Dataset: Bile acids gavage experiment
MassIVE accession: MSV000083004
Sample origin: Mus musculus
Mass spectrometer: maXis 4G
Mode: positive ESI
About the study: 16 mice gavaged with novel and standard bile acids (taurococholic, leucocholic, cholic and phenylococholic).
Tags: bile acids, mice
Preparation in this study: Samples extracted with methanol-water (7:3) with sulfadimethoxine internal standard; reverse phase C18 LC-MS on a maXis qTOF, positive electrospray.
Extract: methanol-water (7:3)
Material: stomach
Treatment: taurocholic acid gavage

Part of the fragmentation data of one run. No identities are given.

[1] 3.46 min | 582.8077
(84.0870,19),
(86.1030,29),
(120.0857,34),
(129.1054,31),
(136.0784,27),
(185.1661,100),
(186.1694,22),
(187.1059,34),
(187.1447,41),
(201.1241,24),
(213.1581,59),
(215.1404,25),
(258.1455,18),
(314.2048,17)

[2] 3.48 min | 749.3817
(169.0998,25),
(267.1339,26),
(270.1449,27),
(282.1797,41),
(300.1897,29),
(315.1655,19),
(350.1702,100),
(351.1731,24),
(381.2490,31),
(417.2105,16),
(435.2220,77),
(436.2255,19),
(522.2567,16),
(749.3853,41)

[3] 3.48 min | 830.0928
(129.1036,28),
(185.1647,58),
(215.1408,26),
(229.1501,32),
(429.2065,27),
(449.2340,100),
(481.2671,31),
(623.3806,27),
(651.3859,49),
(827.4108,48),
(827.4547,51),
(827.9278,35),
(828.4537,57),
(830.0869,72)

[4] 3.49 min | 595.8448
(86.1022,53),
(110.0733,34),
(120.0848,31),
(129.1060,100),
(136.0779,34),
(171.1152,33),
(185.1665,96),
(186.1237,80),
(199.1071,34),
(213.1583,63),
(215.1389,33),
(229.1182,33),
(245.1128,39),
(594.3262,40)

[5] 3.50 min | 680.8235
(86.1016,12),
(129.1056,17),
(136.0784,19),
(182.0804,44),
(183.1484,34),
(201.1253,12),
(211.1451,45),
(300.1536,31),
(338.2009,42),
(339.2023,12),
(368.2140,42),
(392.2163,100),
(393.2214,31),
(678.3616,13)

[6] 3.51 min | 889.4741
(86.1018,22),
(203.1387,18),
(211.1459,18),
(229.1520,21),
(260.1648,25),
(330.1971,19),
(339.1998,19),
(420.1864,66),
(470.2952,100),
(471.2920,20),
(598.3552,31),
(630.3259,20),
(743.4108,44),
(889.4828,46)

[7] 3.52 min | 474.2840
(86.1017,25),
(129.1046,31),
(131.1214,30),
(156.0791,100),
(183.1506,74),
(211.1444,69),
(214.1549,29),
(225.1230,27),
(242.1500,72),
(255.1446,58),
(310.2111,24),
(370.2077,24),
(465.2804,71),
(474.2797,44)

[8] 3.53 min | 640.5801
(129.1061,20),
(136.0782,51),
(185.1666,100),
(186.1713,13),
(201.0886,12),
(211.1411,9),
(213.1249,10),
(213.1597,48),
(214.1620,9),
(229.1571,9),
(242.1500,11),
(253.1195,39),
(316.1866,12),
(344.2119,12)

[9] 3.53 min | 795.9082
(201.1238,2),
(229.1548,100),
(230.1572,11),
(339.1982,2),
(340.1904,5),
(357.2119,14),
(681.8359,6),
(682.3278,3),
(793.3727,2),
(795.9073,14)

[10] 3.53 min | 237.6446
(113.0811,6),
(115.0583,51),
(117.0621,12),
(130.0691,35),
(132.0834,54),
(133.0847,18),
(141.0665,7),
(142.0685,26),
(144.0811,8),
(159.0926,13),
(170.0619,100),
(171.0647,15),
(175.1192,8),
(225.1718,7)

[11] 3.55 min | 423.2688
(86.1018,25),
(110.0747,33),
(120.0844,55),
(129.1049,100),
(136.0776,51),
(159.0945,17),
(173.1300,90),
(183.1513,38),
(201.1249,91),
(211.1442,19),
(240.1344,37),
(250.1191,18),
(260.1952,27),
(268.1659,19)

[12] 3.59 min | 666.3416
(203.0864,34),
(213.1601,15),
(244.0926,22),
(332.1304,24),
(401.1472,14),
(418.1719,15),
(435.2332,100),
(436.2372,30),
(443.7626,31),
(444.2623,20),
(446.1676,58),
(563.2924,48),
(639.2748,13),
(666.3440,41)
